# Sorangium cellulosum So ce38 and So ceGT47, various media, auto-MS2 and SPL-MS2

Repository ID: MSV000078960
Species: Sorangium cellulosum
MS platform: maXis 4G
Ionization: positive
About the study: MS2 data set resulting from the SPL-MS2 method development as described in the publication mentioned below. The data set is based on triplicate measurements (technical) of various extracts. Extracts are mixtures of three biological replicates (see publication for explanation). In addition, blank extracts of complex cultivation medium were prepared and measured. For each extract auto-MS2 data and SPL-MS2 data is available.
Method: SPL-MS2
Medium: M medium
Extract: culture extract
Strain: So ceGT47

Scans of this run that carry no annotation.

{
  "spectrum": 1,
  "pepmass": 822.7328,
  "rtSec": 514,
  "mz_values": [188.0553,236.1097,237.1138,238.1041,275.0853,293.0973,293.1312,294.0995,294.1342,311.1081,380.1620,381.1659,398.1727,506.1935,530.1819,567.2101,568.2147,569.2159,585.2214,586.2245,587.2186,603.2307],
  "intensity_values": [7,49,9,5,6,88,100,10,15,22,17,5,14,5,8,38,14,6,75,21,6,8]
}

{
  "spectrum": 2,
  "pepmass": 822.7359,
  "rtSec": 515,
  "mz_values": [236.1100,237.1130,275.0858,293.0971,293.1313,294.1004,294.1345,295.1279,311.1077,332.1103,380.1623,381.1639,398.1746,506.1968,512.1690,530.1817,567.2096,568.2131,585.2197,586.2245,587.2272,603.2309],
  "intensity_values": [54,8,7,88,100,17,12,7,23,7,15,5,10,5,7,6,38,16,87,29,10,11]
}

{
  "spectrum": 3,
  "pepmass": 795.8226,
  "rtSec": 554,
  "mz_values": [236.1101,237.1133,238.1036,254.1206,265.1385,293.1313,294.1342,295.1288,380.1625,398.1718,399.1777,779.4238],
  "intensity_values": [94,17,4,3,3,100,26,9,21,25,9,4]
}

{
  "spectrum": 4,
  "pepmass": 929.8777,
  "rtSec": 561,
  "mz_values": [159.0280,203.1801,217.1950,221.1882,233.1903,247.2066,295.1039,315.2661,383.3291,405.3485,423.3599,424.3637,425.3659,441.3716,442.3754,443.3753,581.3793,599.3909,600.3994,671.0662,715.4279,785.2305],
  "intensity_values": [6,7,7,5,6,11,6,7,11,14,100,27,8,99,29,10,7,18,7,6,6,6]
}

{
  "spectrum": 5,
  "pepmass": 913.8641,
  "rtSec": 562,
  "mz_values": [203.1799,207.1742,217.1936,221.1893,222.1942,233.1900,279.1076,287.0737,305.0847,315.2673,323.0949,383.3284,405.3504,423.3611,424.3645,441.3714,442.3760,443.3770,581.3847,599.3911,600.3967,617.4012],
  "intensity_values": [6,8,6,6,6,8,11,6,7,9,9,9,8,100,38,91,41,11,8,13,7,8]
}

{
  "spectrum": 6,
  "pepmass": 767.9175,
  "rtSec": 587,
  "mz_values": [203.1796,215.1786,217.1954,219.1748,221.1905,229.1934,233.1894,247.2051,273.0601,293.1315,315.2665,382.1784,383.3303,405.3503,406.3549,423.3605,424.3647,441.3712,442.3745,443.3768,581.3807,599.3925],
  "intensity_values": [13,8,13,10,15,8,8,14,6,7,6,7,7,15,6,100,35,97,36,7,6,14]
}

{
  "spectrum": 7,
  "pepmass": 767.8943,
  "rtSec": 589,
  "mz_values": [203.1798,207.1738,215.1783,217.1952,219.1748,221.1897,229.1939,233.1902,236.1107,247.2060,297.2543,315.2685,383.3288,405.3514,406.3556,423.3614,424.3652,425.3697,441.3713,442.3743,443.3762,599.3908],
  "intensity_values": [12,8,7,13,8,11,7,17,8,13,7,9,10,13,7,100,33,8,95,33,9,8]
}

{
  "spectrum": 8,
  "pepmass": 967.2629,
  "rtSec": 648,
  "mz_values": [287.1640,332.2210,360.2154,368.2931,378.2271,394.3087,438.2984,439.3009,456.3098,457.3126,458.3154,474.3206,475.3233,476.3264],
  "intensity_values": [2,3,4,2,4,3,11,4,55,20,3,100,32,6]
}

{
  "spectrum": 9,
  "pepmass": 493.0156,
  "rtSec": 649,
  "mz_values": [159.1193,183.1169,197.1335,199.1475,200.1497,209.1342,213.1648,214.1700,223.1480,225.1608,243.1755,257.1887,269.1552,287.1635,305.1743,325.1761,439.2826,440.2902,456.3093,457.3086,474.3195,475.3245],
  "intensity_values": [6,11,7,11,8,12,9,7,7,7,8,7,12,20,6,6,14,7,27,12,100,29]
}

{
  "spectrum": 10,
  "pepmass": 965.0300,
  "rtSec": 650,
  "mz_values": [224.1272,360.2160,368.2945,378.2258,394.3093,420.2874,438.2986,439.2878,439.3018,456.3097,457.3131,458.3146,474.3209,475.3238,476.3262],
  "intensity_values": [2,3,2,3,3,2,11,3,4,56,16,2,100,28,5]
}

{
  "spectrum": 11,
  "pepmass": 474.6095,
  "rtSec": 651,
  "mz_values": [187.1490,199.1479,206.1173,209.1329,215.1425,224.1276,225.1637,272.2002,314.2096,332.2214,342.2053,360.2158,361.2193,368.2941,378.2257,394.3098,395.3134,420.2884,438.2986,439.3015,456.3096,457.3129],
  "intensity_values": [7,7,12,8,7,16,7,8,9,29,13,28,10,22,12,22,7,9,51,15,100,29]
}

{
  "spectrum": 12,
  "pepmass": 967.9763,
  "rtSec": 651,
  "mz_values": [287.1642,332.2229,350.2296,360.2152,361.2186,378.2244,420.2877,438.2988,439.3002,456.3093,457.3127,458.3128,474.3205,475.3230,476.3260],
  "intensity_values": [3,3,2,5,2,4,2,16,6,62,22,4,100,36,8]
}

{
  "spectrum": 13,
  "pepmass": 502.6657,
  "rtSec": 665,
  "mz_values": [157.0507,160.0973,161.1005,163.1110,173.0960,184.0969,187.1477,201.1639,202.1077,203.1089,270.1689,308.1850,315.1940,336.2166,343.1886,360.2521,378.2621,379.2661,406.2581,407.2594,484.3413,485.3433],
  "intensity_values": [7,100,12,8,6,6,9,6,21,6,17,8,8,6,8,7,69,20,42,12,17,8]
}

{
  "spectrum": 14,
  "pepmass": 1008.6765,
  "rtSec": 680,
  "mz_values": [211.1487,515.2949,516.2990,516.3669,517.3085,517.3691,518.3157,518.3736,529.2256],
  "intensity_values": [2,47,12,100,2,33,4,7,2]
}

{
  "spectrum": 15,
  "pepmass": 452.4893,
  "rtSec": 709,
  "mz_values": [216.0619,237.2194,280.2616,281.2657,311.2576,312.2607,313.2618,441.2968,449.2721],
  "intensity_values": [2,4,17,4,100,22,4,3,3]
}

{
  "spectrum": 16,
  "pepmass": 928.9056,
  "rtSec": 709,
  "mz_values": [198.0550,216.0622,280.2623,281.2653,311.2575,312.2615,313.2682,391.2218,392.2267,434.2654,435.2676,452.2755,453.2790,454.2815,455.2876],
  "intensity_values": [4,4,4,2,69,24,3,10,3,31,4,100,28,4,3]
}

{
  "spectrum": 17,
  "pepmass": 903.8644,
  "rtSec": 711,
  "mz_values": [216.0623,280.2635,311.2572,312.2602,313.2632,391.2230,434.2648,435.2674,436.2749,452.2754,453.2787,454.2792],
  "intensity_values": [4,5,67,13,4,12,29,6,3,100,24,8]
}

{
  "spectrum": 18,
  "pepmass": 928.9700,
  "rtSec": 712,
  "mz_values": [228.0884,280.2644,311.2571,312.2616,391.2207,434.2646,435.2654,452.2752,453.2781,474.2567,556.3219],
  "intensity_values": [5,5,56,12,13,28,10,100,25,4,4]
}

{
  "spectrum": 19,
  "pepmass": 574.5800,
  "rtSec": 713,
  "mz_values": [164.0704,182.0812,216.0882,228.0859,229.0913,234.0960,240.0864,244.0806,256.0824,258.0963,324.1430,325.1485,442.2194,452.2752,453.2786,460.2334,512.3367,535.7919,538.3153,556.3261,557.3314,558.3315],
  "intensity_values": [7,10,9,100,9,10,6,7,8,26,8,7,7,14,6,12,6,7,8,35,12,6]
}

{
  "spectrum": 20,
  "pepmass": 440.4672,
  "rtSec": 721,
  "mz_values": [268.2640,269.2646,299.2571,300.2602],
  "intensity_values": [14,9,100,22]
}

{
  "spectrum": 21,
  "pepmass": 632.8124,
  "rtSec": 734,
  "mz_values": [222.0948,250.1262,251.1288,252.1222,278.1207,279.1224,296.1301,396.1980,424.1922,442.2032,443.2072,460.2124,461.2173,478.2216,542.3052,560.3181,578.3284,579.3329,596.3375,597.3415,614.3478,615.3501],
  "intensity_values": [12,100,18,6,27,5,5,7,9,25,7,13,8,6,6,10,9,7,26,10,16,7]
}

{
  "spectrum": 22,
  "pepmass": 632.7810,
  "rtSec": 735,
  "mz_values": [222.0946,250.1259,251.1283,252.1216,276.1416,278.1202,279.1236,296.1306,396.1969,414.2082,424.1909,442.2034,443.2059,460.2146,461.2174,560.3172,578.3284,579.3305,596.3386,597.3433,614.3487,615.3524],
  "intensity_values": [9,100,19,6,6,30,6,7,7,8,10,20,6,16,6,10,13,6,18,10,12,6]
}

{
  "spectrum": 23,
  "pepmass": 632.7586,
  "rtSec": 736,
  "mz_values": [222.0950,250.1255,251.1294,252.1219,278.1204,296.1315,352.1721,382.1817,396.1986,424.1925,442.2028,443.2065,460.2126,461.2177,542.3062,560.3163,578.3286,579.3324,596.3375,597.3401,614.3475,615.3508],
  "intensity_values": [8,100,14,7,30,7,5,6,9,9,17,9,12,6,8,8,13,7,31,12,12,8]
}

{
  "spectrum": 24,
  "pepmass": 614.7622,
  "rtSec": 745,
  "mz_values": [250.1255,251.1294,268.1353,278.1204,279.1238,296.1320,354.1883,372.1977,396.1974,398.2157,400.1945,414.2050,424.1922,442.2051,460.2124,461.2117,478.2905,520.3350,578.3289,580.3348,596.3370,597.3422],
  "intensity_values": [100,21,14,35,10,7,14,9,9,7,7,10,7,10,26,9,18,7,23,8,37,11]
}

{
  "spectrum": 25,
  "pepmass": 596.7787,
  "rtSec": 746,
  "mz_values": [250.1261,251.1292,268.1360,278.1190,279.1229,287.1325,354.1867,396.1964,442.2032,444.2185,460.2080,478.2936,520.3359,521.3416,524.3281,578.3312,579.3337],
  "intensity_values": [100,21,14,22,15,22,25,16,17,18,21,22,68,41,14,35,28]
}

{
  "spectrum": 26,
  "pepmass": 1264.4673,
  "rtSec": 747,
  "mz_values": [250.1257,460.2132,560.3170,578.3270,579.3290,596.3391,597.3416,598.3414,614.3494,615.3531,616.3522,617.3517],
  "intensity_values": [3,3,2,7,4,68,25,8,100,39,12,3]
}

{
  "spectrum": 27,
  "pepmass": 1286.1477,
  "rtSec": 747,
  "mz_values": [596.3394,597.3413,614.3487,615.3517,616.3521,654.3414,655.3443,656.3437,657.3472],
  "intensity_values": [9,3,13,5,2,100,41,10,5]
}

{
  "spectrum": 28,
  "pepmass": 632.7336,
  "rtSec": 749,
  "mz_values": [250.1264,251.1292,252.1221,266.1211,268.1359,278.1207,296.1321,354.1880,372.1983,396.1984,414.2091,424.1934,442.2030,460.2140,461.2165,560.3175,578.3282,579.3309,596.3390,597.3418,614.3500,615.3529],
  "intensity_values": [100,15,5,6,7,22,6,12,13,7,8,5,15,20,6,7,25,8,40,16,34,12]
}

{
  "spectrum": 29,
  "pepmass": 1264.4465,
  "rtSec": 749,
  "mz_values": [250.1264,278.1200,372.1956,414.2067,460.2168,490.2631,560.3135,578.3294,579.3306,596.3375,597.3433,598.3413,614.3486,615.3521,616.3503],
  "intensity_values": [17,7,5,8,12,4,12,19,7,75,25,7,100,35,11]
}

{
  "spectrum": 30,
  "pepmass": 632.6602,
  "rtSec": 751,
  "mz_values": [250.1260,251.1288,268.1367,278.1205,279.1226,296.1275,354.1885,372.1980,396.1967,414.2072,424.1941,442.2022,460.2127,461.2159,578.3284,579.3284,596.3385,597.3428,598.3401,614.3490,615.3532,616.3476],
  "intensity_values": [100,23,12,38,13,8,15,12,9,12,8,16,24,11,22,8,54,15,9,35,17,8]
}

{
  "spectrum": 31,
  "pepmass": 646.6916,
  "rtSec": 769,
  "mz_values": [250.1261,251.1286,266.1201,268.1357,278.1198,288.1399,368.2014,372.1976,386.2154,398.2123,410.2114,428.2227,438.2089,456.2182,474.2298,574.3325,592.3447,593.3461,610.3550,611.3568,628.3647,629.3682],
  "intensity_values": [100,17,7,9,15,7,11,7,11,7,8,8,8,13,22,10,20,13,42,12,25,9]
}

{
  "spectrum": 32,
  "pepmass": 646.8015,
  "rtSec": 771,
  "mz_values": [250.1261,251.1288,266.1195,268.1362,278.1209,368.2039,372.1985,386.2143,387.2170,410.2122,414.2076,428.2245,456.2188,474.2288,486.2654,574.3341,592.3426,593.3484,610.3544,611.3568,628.3650,629.3667],
  "intensity_values": [100,12,7,9,12,13,7,15,7,10,6,10,14,24,8,9,18,7,29,14,28,11]
}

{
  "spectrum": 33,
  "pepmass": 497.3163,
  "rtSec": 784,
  "mz_values": [184.0736,258.1094,313.2726,314.2765,365.2461,401.1902,402.1994,478.3264],
  "intensity_values": [100,15,14,5,4,11,5,21]
}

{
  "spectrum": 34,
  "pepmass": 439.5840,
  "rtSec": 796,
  "mz_values": [173.1326,185.1324,187.1478,189.1635,197.1327,199.1482,201.1641,209.1329,211.1474,213.1643,223.1477,225.1645,237.1648,239.1794,249.1632,250.1688,251.1780,253.1945,263.1794,293.2261,353.2113,421.2720],
  "intensity_values": [92,65,78,53,74,67,72,77,99,99,92,66,65,54,64,53,94,55,65,71,80,100]
}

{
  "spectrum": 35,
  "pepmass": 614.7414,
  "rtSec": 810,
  "mz_values": [250.1257,251.1290,252.1232,266.1207,267.1271,268.1357,269.1383,278.1205,296.1304,372.1993,414.2101,442.2035,443.2056,460.2140,461.2166,462.2155,560.3181,578.3257,579.3283,596.3381,597.3426,598.3417],
  "intensity_values": [100,14,5,5,4,21,5,23,4,6,4,20,8,46,15,4,7,13,7,65,24,11]
}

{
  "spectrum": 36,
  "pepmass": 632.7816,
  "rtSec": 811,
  "mz_values": [250.1262,251.1292,252.1227,266.1211,268.1363,269.1396,278.1205,296.1299,372.1984,414.2094,442.2035,443.2065,460.2143,461.2171,560.3171,578.3281,579.3303,596.3392,597.3423,598.3414,614.3495,615.3527],
  "intensity_values": [100,17,4,5,23,5,21,6,6,4,25,8,41,13,4,15,5,54,24,7,27,11]
}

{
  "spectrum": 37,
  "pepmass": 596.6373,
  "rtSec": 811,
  "mz_values": [250.1262,251.1306,268.1378,278.1191,354.1891,372.1964,442.2048,443.2087,460.2135,461.2180,560.3145,561.3187,578.3279,579.3329],
  "intensity_values": [100,12,12,22,12,20,13,12,55,19,18,14,36,11]
}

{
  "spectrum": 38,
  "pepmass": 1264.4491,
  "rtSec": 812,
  "mz_values": [250.1257,460.2122,578.3267,596.3392,597.3420,598.3424,614.3500,615.3530,616.3517,617.3519],
  "intensity_values": [3,4,3,46,17,5,100,41,12,3]
}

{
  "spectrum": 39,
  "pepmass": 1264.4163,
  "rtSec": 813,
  "mz_values": [460.2141,578.3255,596.3378,597.3419,598.3410,614.3499,615.3523,616.3527,617.3544,632.3608,633.3655],
  "intensity_values": [4,3,43,17,4,100,40,11,3,7,5]
}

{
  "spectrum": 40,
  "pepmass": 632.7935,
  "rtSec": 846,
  "mz_values": [189.1268,250.1259,251.1286,266.1205,268.1357,278.1205,354.1879,372.1972,400.1935,412.1915,430.2046,442.2036,460.2121,461.2198,542.3034,560.3156,561.3205,578.3287,579.3310,580.3301,596.3384,597.3423],
  "intensity_values": [11,100,19,17,14,34,14,24,8,8,16,14,15,8,9,14,8,44,23,9,69,27]
}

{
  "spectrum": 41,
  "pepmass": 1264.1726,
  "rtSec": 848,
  "mz_values": [250.1248,278.1198,354.1881,372.2006,430.2036,460.2161,495.4765,560.3212,561.3154,578.3284,579.3277,580.3315,596.3383,597.3430,598.3412,614.3486,615.3513,616.3522,617.3591,632.3580,636.5314],
  "intensity_values": [3,4,3,3,2,4,2,5,3,10,4,3,100,45,12,75,31,7,2,3,2]
}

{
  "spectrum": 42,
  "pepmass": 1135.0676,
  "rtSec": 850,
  "mz_values": [250.1255,278.1207,354.1877,372.1979,430.2111,495.4751,543.3128,560.3180,561.3231,578.3291,579.3312,593.4908,596.3388,597.3433,598.3418,599.3369,614.3491,615.3517,616.3536,617.3499,633.3594,636.5350],
  "intensity_values": [5,4,3,5,3,5,2,6,4,16,6,3,100,37,15,4,49,20,7,2,3,3]
}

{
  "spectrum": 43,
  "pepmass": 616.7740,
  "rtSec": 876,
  "mz_values": [248.1109,250.1259,251.1287,266.1201,268.1361,269.1402,278.1200,296.1305,358.1822,372.1989,398.2143,426.2088,427.2108,444.2190,445.2219,446.2199,562.3330,580.3435,581.3486,598.3545,599.3575,600.3571],
  "intensity_values": [6,97,15,14,34,6,19,9,6,12,7,37,12,100,37,7,8,27,10,72,34,9]
}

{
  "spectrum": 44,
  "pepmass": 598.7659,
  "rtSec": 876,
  "mz_values": [173.1335,250.1259,251.1280,266.1193,268.1363,277.1958,278.1223,295.2026,296.1293,362.1816,372.1971,416.2266,426.2068,427.2101,444.2187,445.2219,446.2180,544.3224,562.3320,580.3438,581.3497,582.3451],
  "intensity_values": [9,100,20,14,30,6,25,9,14,8,14,8,47,22,100,50,9,6,9,42,26,8]
}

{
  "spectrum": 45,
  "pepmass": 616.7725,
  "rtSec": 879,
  "mz_values": [250.1259,251.1284,252.1194,266.1192,268.1364,269.1396,277.1941,278.1217,296.1309,372.1971,398.2123,426.2073,427.2108,428.2206,444.2193,445.2236,446.2170,580.3447,581.3474,598.3544,599.3575,600.3552],
  "intensity_values": [100,11,7,7,34,6,7,25,7,13,9,43,15,7,94,35,13,26,19,67,30,10]
}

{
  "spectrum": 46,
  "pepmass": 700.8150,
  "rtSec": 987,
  "mz_values": [279.2675,306.2780,307.2832,334.3076,395.2517,533.4860,558.5206,559.5059,560.5099,561.5159,634.5157,650.1262,660.5280,661.5365],
  "intensity_values": [7,10,4,5,8,5,8,100,33,10,5,6,8,10]
}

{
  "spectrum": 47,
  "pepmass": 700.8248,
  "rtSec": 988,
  "mz_values": [279.2664,306.2779,395.2487,540.5121,558.5173,559.5061,560.5112,561.5097,660.5332,661.5382],
  "intensity_values": [10,6,6,7,8,100,33,16,15,13]
}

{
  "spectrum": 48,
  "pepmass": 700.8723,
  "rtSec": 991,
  "mz_values": [306.2779,533.4879,541.5088,542.5253,558.5195,559.5049,560.5109,561.5164,636.5338,660.5320,661.5356,689.4925],
  "intensity_values": [7,7,5,5,6,100,37,7,9,20,13,6]
}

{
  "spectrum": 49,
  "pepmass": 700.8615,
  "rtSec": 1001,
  "mz_values": [279.2672,304.2973,306.2774,395.2542,509.4894,533.4917,540.5115,558.5183,559.5070,560.5106,561.5123],
  "intensity_values": [9,8,7,7,11,9,7,8,100,31,5]
}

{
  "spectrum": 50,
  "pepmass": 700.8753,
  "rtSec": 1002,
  "mz_values": [304.2983,306.2786,309.2903,509.4920,542.5234,558.5200,559.5064,560.5090,561.5164],
  "intensity_values": [7,13,4,9,4,5,100,37,6]
}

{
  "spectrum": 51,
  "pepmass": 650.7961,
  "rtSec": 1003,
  "mz_values": [211.2413,257.2480,268.2629,269.2650,310.1666,311.1649,313.1649,315.1610,339.2851,354.1917,383.2556,426.2947,495.4734,496.4757,509.4908,509.5810,510.4945,511.5008,634.5156,635.5126],
  "intensity_values": [3,3,9,2,3,4,21,6,3,5,3,3,4,3,100,3,41,6,3,3]
}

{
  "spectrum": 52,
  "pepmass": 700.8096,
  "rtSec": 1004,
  "mz_values": [261.2580,279.2675,304.2960,306.2788,395.2546,405.2147,509.4905,510.4983,559.5073,560.5099,561.5109,562.5195],
  "intensity_values": [4,6,4,13,5,4,11,6,100,47,8,4]
}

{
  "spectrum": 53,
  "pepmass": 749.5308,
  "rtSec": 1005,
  "mz_values": [257.2460,459.2712,460.2683,559.5076,575.5406,588.5002,588.5276,599.4769,600.4814,601.4905,602.4910,606.5032,634.5135,636.5278,650.5070,660.5317,661.5366,662.5363,700.5246,729.5527,730.5564,749.5301],
  "intensity_values": [3,3,3,3,4,3,6,27,17,9,4,5,5,3,5,21,6,5,6,6,3,100]
}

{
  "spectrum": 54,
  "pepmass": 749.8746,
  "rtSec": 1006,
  "mz_values": [257.2477,447.3623,559.5037,570.5199,588.5278,589.5356,597.4124,599.4776,600.4827,601.4919,634.5133,636.5267,650.5058,660.5284,661.5379,700.5264,729.5508,730.5570],
  "intensity_values": [12,13,15,14,14,12,20,100,64,28,14,15,32,51,18,17,15,17]
}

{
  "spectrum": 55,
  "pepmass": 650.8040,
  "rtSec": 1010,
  "mz_values": [211.2436,268.2616,383.2554,426.2905,495.4772,509.4912,510.4946,511.4977],
  "intensity_values": [3,6,4,3,2,100,35,11]
}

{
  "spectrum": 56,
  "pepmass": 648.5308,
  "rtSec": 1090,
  "mz_values": [269.2839,383.2531,391.2791,413.2611,509.4911,510.4958,605.4895,606.4946,622.5139,623.5209,624.5248,636.5223,648.5313],
  "intensity_values": [8,4,5,5,100,22,9,4,18,13,4,4,6]
}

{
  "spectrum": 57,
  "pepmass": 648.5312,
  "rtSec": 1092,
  "mz_values": [211.2436,268.2635,269.2834,383.2549,391.2836,436.3404,507.4793,509.4914,510.4942,605.4899,606.4888,622.5135,623.5191,624.5190,648.5292],
  "intensity_values": [5,9,16,5,11,6,5,100,23,25,12,29,11,7,11]
}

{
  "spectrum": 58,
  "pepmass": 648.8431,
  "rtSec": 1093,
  "mz_values": [211.2414,268.2633,269.2849,279.2672,285.2789,297.2765,383.2556,391.2836,413.2628,509.4910,510.4947,602.4590,605.4874,606.4890,622.5120,623.5228],
  "intensity_values": [5,11,6,6,6,5,9,8,5,100,23,7,19,15,30,16]
}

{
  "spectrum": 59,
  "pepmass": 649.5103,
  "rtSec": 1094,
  "mz_values": [211.2463,268.2631,269.2830,279.2674,285.2816,383.2559,391.2837,509.4908,510.4955,511.4970,603.4344,605.4894,606.4908,622.5156,623.5192,636.5305],
  "intensity_values": [9,10,14,8,5,11,6,100,45,6,6,19,10,45,21,6]
}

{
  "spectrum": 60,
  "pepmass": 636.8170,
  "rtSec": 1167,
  "mz_values": [155.1824,211.2420,241.2543,267.2678,269.2833,270.2872,285.2779,337.2706,338.2795,365.2435,383.2531,384.2567,495.5102,593.4888,594.4913,622.5125,623.5172],
  "intensity_values": [6,8,12,7,100,16,23,14,7,12,17,8,11,54,26,7,5]
}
